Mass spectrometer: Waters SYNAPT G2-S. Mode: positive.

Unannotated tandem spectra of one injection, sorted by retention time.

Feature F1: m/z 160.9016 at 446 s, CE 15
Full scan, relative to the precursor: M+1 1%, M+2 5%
abundant, > 30 %:
103.953 120.985 122.982 133.065 135.016

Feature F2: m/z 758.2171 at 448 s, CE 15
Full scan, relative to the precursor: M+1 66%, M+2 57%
abundant, > 30 %:
147.066 207.033 221.083 281.050 282.051 341.016
less abundant, 5–30 %:
326.964 355.069 429.084 758.212

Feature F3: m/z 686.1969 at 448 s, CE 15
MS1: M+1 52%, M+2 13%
abundant, > 30 %:
207.034 221.084 266.998 341.017 342.017 343.009 429.084 431.081
less abundant, 5–30 %:
147.066 282.051

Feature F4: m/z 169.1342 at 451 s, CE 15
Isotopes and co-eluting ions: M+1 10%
abundant, > 30 %:
123.092 166.062

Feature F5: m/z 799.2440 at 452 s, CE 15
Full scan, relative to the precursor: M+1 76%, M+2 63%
abundant, > 30 %:
174.822 264.011 270.966 273.292 316.240 372.284 397.385 425.688 627.552 724.323

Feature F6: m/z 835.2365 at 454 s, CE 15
abundant, > 30 %:
221.084 267.003 281.049 341.016 356.068 357.070 358.070 402.981
less abundant, 5–30 %:
282.050 355.075

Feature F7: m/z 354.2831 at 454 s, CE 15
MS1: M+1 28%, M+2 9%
abundant, > 30 %:
103.071 162.902 163.135 174.074 184.111 194.047 194.910 267.006 293.690 310.278

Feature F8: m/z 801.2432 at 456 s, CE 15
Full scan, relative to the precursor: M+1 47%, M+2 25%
abundant, > 30 %:
377.004 430.415 513.796 535.152 630.791 721.502 723.523 756.726 757.630 758.356

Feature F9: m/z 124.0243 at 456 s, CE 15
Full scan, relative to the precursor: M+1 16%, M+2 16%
abundant, > 30 %:
118.863 119.765

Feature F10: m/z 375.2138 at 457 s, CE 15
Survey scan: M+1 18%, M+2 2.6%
abundant, > 30 %:
208.866 211.085 222.093 236.181 236.884 296.761 303.242 334.389 342.022 375.212

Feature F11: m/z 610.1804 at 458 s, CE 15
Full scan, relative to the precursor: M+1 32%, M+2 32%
abundant, > 30 %:
221.087 266.995 267.002 268.000 281.051 326.967 355.066 355.072 356.068 401.985

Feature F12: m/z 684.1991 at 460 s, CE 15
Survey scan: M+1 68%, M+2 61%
abundant, > 30 %:
207.033 266.999 341.017 355.070 429.085 430.088
less abundant, 5–30 %:
221.082 343.011 357.075 400.984

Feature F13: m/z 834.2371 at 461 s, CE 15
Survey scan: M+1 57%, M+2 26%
abundant, > 30 %:
147.066 221.084 222.087 266.997 281.050 283.050 341.017 355.069 356.068 357.068

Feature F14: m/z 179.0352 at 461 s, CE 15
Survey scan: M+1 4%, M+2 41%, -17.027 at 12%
abundant, > 30 %:
103.955 120.982 122.980 160.876
less abundant, 5–30 %:
100.972 104.033 119.034 135.074 150.117 151.119

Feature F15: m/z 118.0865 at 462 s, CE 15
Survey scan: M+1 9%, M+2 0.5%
abundant, > 30 %:
118.086

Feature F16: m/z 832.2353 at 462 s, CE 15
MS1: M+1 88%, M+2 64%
abundant, > 30 %:
221.083 266.997 281.050 341.013 355.069
less abundant, 5–30 %:
147.066 282.051 342.017 356.069 357.067

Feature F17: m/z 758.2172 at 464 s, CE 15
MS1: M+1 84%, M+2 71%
abundant, > 30 %:
281.050 326.967 341.018
less abundant, 5–30 %:
147.066 207.031 221.084 266.998 282.050 429.089 758.222

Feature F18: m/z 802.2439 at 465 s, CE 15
abundant, > 30 %:
144.164 169.873 176.876 213.107 232.925 346.069 515.021 574.272 601.590 789.911

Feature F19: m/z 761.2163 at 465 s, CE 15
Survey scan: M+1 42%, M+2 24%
abundant, > 30 %:
147.065 221.084 281.049 282.050 283.051 341.014 341.023 342.018
less abundant, 5–30 %:
208.033 225.041

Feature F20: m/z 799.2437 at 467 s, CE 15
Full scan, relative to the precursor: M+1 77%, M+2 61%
abundant, > 30 %:
321.981 332.209 381.142 431.894 533.504 554.093 560.220 598.043 619.092 646.983

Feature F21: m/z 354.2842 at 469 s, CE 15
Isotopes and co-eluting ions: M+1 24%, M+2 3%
abundant, > 30 %:
157.093 199.977 204.782 249.148 250.969 266.993 338.965 339.188
less abundant, 5–30 %:
131.087 312.951

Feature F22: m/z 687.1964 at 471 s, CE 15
abundant, > 30 %:
147.068 207.033 341.016 343.013 344.009 344.018 357.063 431.083 432.092 687.194

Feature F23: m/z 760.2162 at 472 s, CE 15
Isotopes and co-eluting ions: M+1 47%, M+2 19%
abundant, > 30 %:
281.050 282.050
less abundant, 5–30 %:
147.066 221.085 283.047 326.967 341.013 342.016 355.069 356.072

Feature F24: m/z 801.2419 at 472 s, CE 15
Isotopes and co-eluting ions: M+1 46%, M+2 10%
abundant, > 30 %:
184.073 266.210 477.218 490.957 531.266 534.569 569.179 582.585 665.567 766.741

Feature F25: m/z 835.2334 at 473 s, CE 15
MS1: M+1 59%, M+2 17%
abundant, > 30 %:
281.052 283.045 355.068 356.069
less abundant, 5–30 %:
221.084 223.082 282.054 357.062 358.065 835.226

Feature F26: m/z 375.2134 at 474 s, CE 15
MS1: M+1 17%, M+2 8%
abundant, > 30 %:
141.011
less abundant, 5–30 %:
141.105 145.079 258.274 264.226 269.004 292.166 292.197 294.934 375.213

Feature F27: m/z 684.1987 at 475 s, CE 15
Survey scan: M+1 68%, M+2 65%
abundant, > 30 %:
207.032 221.083 266.997 341.017 342.019 355.068 429.088
less abundant, 5–30 %:
281.048 430.085 431.082

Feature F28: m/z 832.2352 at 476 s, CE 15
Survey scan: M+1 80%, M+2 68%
abundant, > 30 %:
221.083 281.050 341.015 355.069 356.069
less abundant, 5–30 %:
266.998 282.048 283.046 326.967 357.065

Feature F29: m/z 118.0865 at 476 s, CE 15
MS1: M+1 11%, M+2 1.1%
abundant, > 30 %:
118.084

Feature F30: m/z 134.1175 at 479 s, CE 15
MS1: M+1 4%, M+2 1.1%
abundant, > 30 %:
134.119
less abundant, 5–30 %:
126.755

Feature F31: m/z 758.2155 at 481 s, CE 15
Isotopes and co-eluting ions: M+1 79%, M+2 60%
abundant, > 30 %:
221.084 281.050 341.016
less abundant, 5–30 %:
147.065 207.033 282.053 283.048 326.966 355.069 415.033

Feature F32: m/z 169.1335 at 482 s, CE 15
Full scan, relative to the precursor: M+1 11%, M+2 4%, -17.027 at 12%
abundant, > 30 %:
130.937 169.131

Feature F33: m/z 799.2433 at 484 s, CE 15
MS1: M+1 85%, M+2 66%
abundant, > 30 %:
115.118 135.117 139.137 231.877 287.083 294.777 395.167 507.401 569.182 713.289

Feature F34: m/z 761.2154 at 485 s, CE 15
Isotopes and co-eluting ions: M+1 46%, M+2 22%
abundant, > 30 %:
147.066 207.033 221.084 255.253 281.050 282.052 283.047 343.019
less abundant, 5–30 %:
341.017 343.010

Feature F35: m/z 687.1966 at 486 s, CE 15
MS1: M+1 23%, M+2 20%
abundant, > 30 %:
207.037 221.087 282.051 342.013 343.014 343.020 344.014 355.074 357.064 431.091

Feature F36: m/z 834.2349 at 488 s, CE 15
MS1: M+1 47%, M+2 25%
abundant, > 30 %:
221.084 281.050 282.051 342.017 355.069 356.069 357.067
less abundant, 5–30 %:
147.065 267.000 834.241

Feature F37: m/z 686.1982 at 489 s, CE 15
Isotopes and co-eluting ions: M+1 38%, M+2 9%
abundant, > 30 %:
221.084 281.053 341.016 342.019 343.018 431.081
less abundant, 5–30 %:
207.030 209.030 282.049 686.203

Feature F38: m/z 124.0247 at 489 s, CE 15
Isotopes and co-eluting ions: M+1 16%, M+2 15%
abundant, > 30 %:
107.191

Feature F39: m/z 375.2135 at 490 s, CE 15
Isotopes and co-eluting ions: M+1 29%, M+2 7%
abundant, > 30 %:
146.084 160.899 162.066 177.044 182.099 255.227 267.995 272.884 324.996 357.078

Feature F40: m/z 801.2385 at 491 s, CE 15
abundant, > 30 %:
163.042 235.997 308.874 384.888 407.476 418.825 460.284 548.818 786.032 791.986

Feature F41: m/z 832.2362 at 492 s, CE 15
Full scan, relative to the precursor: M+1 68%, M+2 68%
abundant, > 30 %:
207.033 221.085 266.999 281.051 355.069 356.067
less abundant, 5–30 %:
147.066 341.016 357.068 832.242

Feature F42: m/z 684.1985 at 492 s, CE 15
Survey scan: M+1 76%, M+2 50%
abundant, > 30 %:
207.033 221.084 341.018 342.019 429.088
less abundant, 5–30 %:
147.066 267.000 281.046 343.016 355.066

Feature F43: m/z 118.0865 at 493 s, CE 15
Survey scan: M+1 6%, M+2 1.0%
abundant, > 30 %:
107.173 118.086

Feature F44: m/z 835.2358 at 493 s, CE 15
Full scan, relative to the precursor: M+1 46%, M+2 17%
abundant, > 30 %:
207.032 221.085 281.051 282.053 355.070 356.066 357.066 835.233
less abundant, 5–30 %:
267.000 283.047

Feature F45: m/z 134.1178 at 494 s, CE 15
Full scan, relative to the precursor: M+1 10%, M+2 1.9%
abundant, > 30 %:
132.001 134.116

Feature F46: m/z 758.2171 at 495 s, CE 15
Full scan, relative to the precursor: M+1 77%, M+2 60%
abundant, > 30 %:
221.084 281.051 341.016
less abundant, 5–30 %:
147.066 207.031 282.051 355.068 415.035 429.087 503.105

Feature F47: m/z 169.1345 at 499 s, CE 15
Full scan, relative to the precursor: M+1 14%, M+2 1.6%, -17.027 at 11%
abundant, > 30 %:
128.061 152.106 169.132 169.138

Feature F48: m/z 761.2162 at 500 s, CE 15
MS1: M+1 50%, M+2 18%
abundant, > 30 %:
221.086 223.081 281.050 282.047 282.055 283.049 342.017 343.015 357.068 711.635

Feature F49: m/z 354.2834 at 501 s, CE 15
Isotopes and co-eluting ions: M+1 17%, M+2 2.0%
abundant, > 30 %:
103.077 134.117 169.124 231.121 266.997 268.001 285.007 299.250 340.191 341.017

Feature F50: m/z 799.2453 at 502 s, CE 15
abundant, > 30 %:
241.144 260.114 281.053 370.731 523.175 526.411 612.231 726.056 748.478 760.041

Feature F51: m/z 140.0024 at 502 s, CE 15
abundant, > 30 %:
116.986 121.175 126.023

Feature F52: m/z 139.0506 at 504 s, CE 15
abundant, > 30 %:
101.127 108.075 108.129 116.904 125.050 133.898 135.994 136.883
less abundant, 5–30 %:
124.064 129.054

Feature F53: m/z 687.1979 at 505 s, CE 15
abundant, > 30 %:
221.085 282.054 341.017 342.019 343.015 344.017 357.069 431.090 687.203
less abundant, 5–30 %:
203.145

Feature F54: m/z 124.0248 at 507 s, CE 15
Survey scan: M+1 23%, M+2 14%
abundant, > 30 %:
101.067 108.043

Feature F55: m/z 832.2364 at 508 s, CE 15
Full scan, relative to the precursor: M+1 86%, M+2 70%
abundant, > 30 %:
221.084 281.051 341.019 355.069 356.071
less abundant, 5–30 %:
147.068 207.031 266.999 282.051 832.236

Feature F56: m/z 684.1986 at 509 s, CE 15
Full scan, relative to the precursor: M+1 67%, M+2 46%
abundant, > 30 %:
147.066 207.033 221.084 266.997 341.017 342.017 343.018 355.072 429.086
less abundant, 5–30 %:
281.051

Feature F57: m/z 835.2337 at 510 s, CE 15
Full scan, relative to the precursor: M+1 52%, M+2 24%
abundant, > 30 %:
221.084 266.999 268.996 281.051 283.048 355.070 356.068 357.067
less abundant, 5–30 %:
207.031 835.239

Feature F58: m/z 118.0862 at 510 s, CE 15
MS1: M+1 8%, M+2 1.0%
abundant, > 30 %:
118.089
less abundant, 5–30 %:
115.246

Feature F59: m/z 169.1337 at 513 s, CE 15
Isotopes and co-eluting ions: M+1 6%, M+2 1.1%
abundant, > 30 %:
128.063 150.035 152.063 152.073 163.015

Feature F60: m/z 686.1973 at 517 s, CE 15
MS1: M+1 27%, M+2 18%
abundant, > 30 %:
207.031 221.084 341.017 342.013 342.020 343.013 355.065 357.071 429.087 431.083
